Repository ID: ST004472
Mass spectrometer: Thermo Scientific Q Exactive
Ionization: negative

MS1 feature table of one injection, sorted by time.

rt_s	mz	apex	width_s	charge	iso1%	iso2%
1088	83.050	7.7e3	26	-	-	-
1088	136.051	7.6e3	8	-	-	-
1089	97.000	5.3e4	11	-	-	-
1089	141.070	4.2e4	16	-	-	-
1089	155.063	4.0e4	16	-	-	-
1089	126.950	3.0e4	13	-	-	-
1089	75.029	2.3e4	22	-	-	-
1089	159.893	1.0e4	5	-	-	-
1091	199.097	9.8e3	24	-	-	-
1091	254.139	8.2e3	9	-	-	-
1091	245.015	7.6e3	18	-	-	-
1091	118.975	1.4e4	27	-	-	-
1091	113.035	1.0e4	37	-	-	-
1091	293.015	8.5e3	9	-	-	-
1092	74.024	1.2e4	8	-	-	-
1092	389.291	8.3e3	25	-	-	-
1093	157.024	9.9e3	16	-	-	-
1093	145.070	8.9e3	20	-	-	-
1094	137.892	8.1e3	32	-	-	-
1094	192.955	7.9e3	20	-	-	-
1095	96.939	5.6e4	10	-	-	-
1095	194.818	4.6e4	10	-	-	-
1095	140.963	3.9e4	14	-	-	-
1095	154.940	3.9e4	14	-	-	-
1095	126.859	3.2e4	11	-	-	-
1095	94.951	2.8e4	11	-	-	-
1095	74.988	2.4e4	15	-	-	-
1095	78.936	2.0e4	21	-	-	-
1095	120.987	1.7e4	25	-	-	-
1095	116.888	1.3e4	51	-	-	-
1095	106.986	8.2e3	5	-	-	-
1095	195.818	7.7e3	9	-	-	-
1096	194.992	4.8e4	14	-	-	-
1097	159.939	9.1e3	41	-	-	-
1097	163.076	7.9e3	23	-	-	-
1097	74.024	1.4e4	8	-	-	-
1097	97.974	8.0e3	6	-	-	-
1097	474.830	7.9e3	5	-	-	-
1098	236.070	1.6e4	9	-	-	-
1098	372.883	9.1e3	15	-	-	-
1098	106.024	8.4e3	16	-	-	-
1099	316.887	1.0e4	16	-	-	-
1099	156.066	9.1e3	20	-	-	-
1099	104.035	9.4e3	6	-	-	-
1099	136.051	8.6e3	6	-	-	-
1099	128.071	8.1e3	10	-	-	-
1099	339.890	7.7e3	3	-	-	-
1100	219.007	1.1e4	109	-	-	-
1100	238.957	1.0e4	81	-	-	-
1100	115.003	9.3e3	54	-	-	-
1100	194.992	5.3e4	8	-	-	-
1100	237.958	2.1e4	5	-	-	-
1100	233.978	8.4e3	8	-	-	-
1101	97.000	6.5e4	8	-	-	-
1101	155.063	4.1e4	8	-	-	-
1101	126.950	3.6e4	10	-	-	-
1101	78.981	2.1e4	12	-	-	-
1101	159.894	9.2e3	17	-	-	-
1101	238.989	9.1e3	16	-	-	-
1101	179.114	8.7e3	16	-	-	-
1101	120.057	8.4e3	15	-	-	-
1101	116.921	8.0e3	12	-	-	-
1101	332.850	8.0e3	8	-	-	-
1102	101.006	8.8e3	19	-	-	-
1102	429.837	7.6e3	10	-	-	-
1103	240.870	7.5e3	7	-	-	-
1104	199.097	8.3e3	20	-	-	-
1105	97.000	5.6e4	6	-	-	-
1105	155.064	3.2e4	6	-	-	-
1105	141.071	2.9e4	6	-	-	-
1105	95.010	2.3e4	6	-	-	-
1105	235.838	1.1e4	29	-	-	-
1105	116.888	1.1e4	14	-	-	-
1105	182.988	8.1e3	5	-	-	-
1106	194.993	4.3e4	6	-	-	-
1106	126.951	3.0e4	6	-	-	-
1106	74.024	1.6e4	10	-	-	-
1106	216.901	7.9e3	12	-	-	-
1106	262.953	7.8e3	8	-	-	-
1106	237.958	1.4e4	5	-	-	-
1106	204.026	8.3e3	73	-	-	-
1107	136.051	8.8e3	6	-	-	-
1108	300.931	7.6e3	9	-	-	-
1108	75.029	1.7e4	3	-	-	-
1108	78.981	1.6e4	3	-	-	-
1108	215.014	9.7e3	16	-	-	-
1108	131.090	7.8e3	12	-	-	-
1109	96.939	7.3e4	8	-	-	-
1109	379.847	8.7e3	9	-	-	-
1110	239.129	9.5e3	22	-	-	-
1110	237.957	1.7e4	7	-	-	-
1110	245.015	1.0e4	4	-	-	-
1111	96.962	7.7e3	7	-	-	-
1112	155.107	8.7e3	7	-	-	-
1112	74.024	1.5e4	10	-	-	-
1112	389.291	8.9e3	14	-	-	-
1113	272.740	9.9e3	25	-	-	-
1114	96.939	7.8e4	5	-	-	-
1114	194.819	5.3e4	13	-	-	-
1114	154.940	4.1e4	12	-	-	-
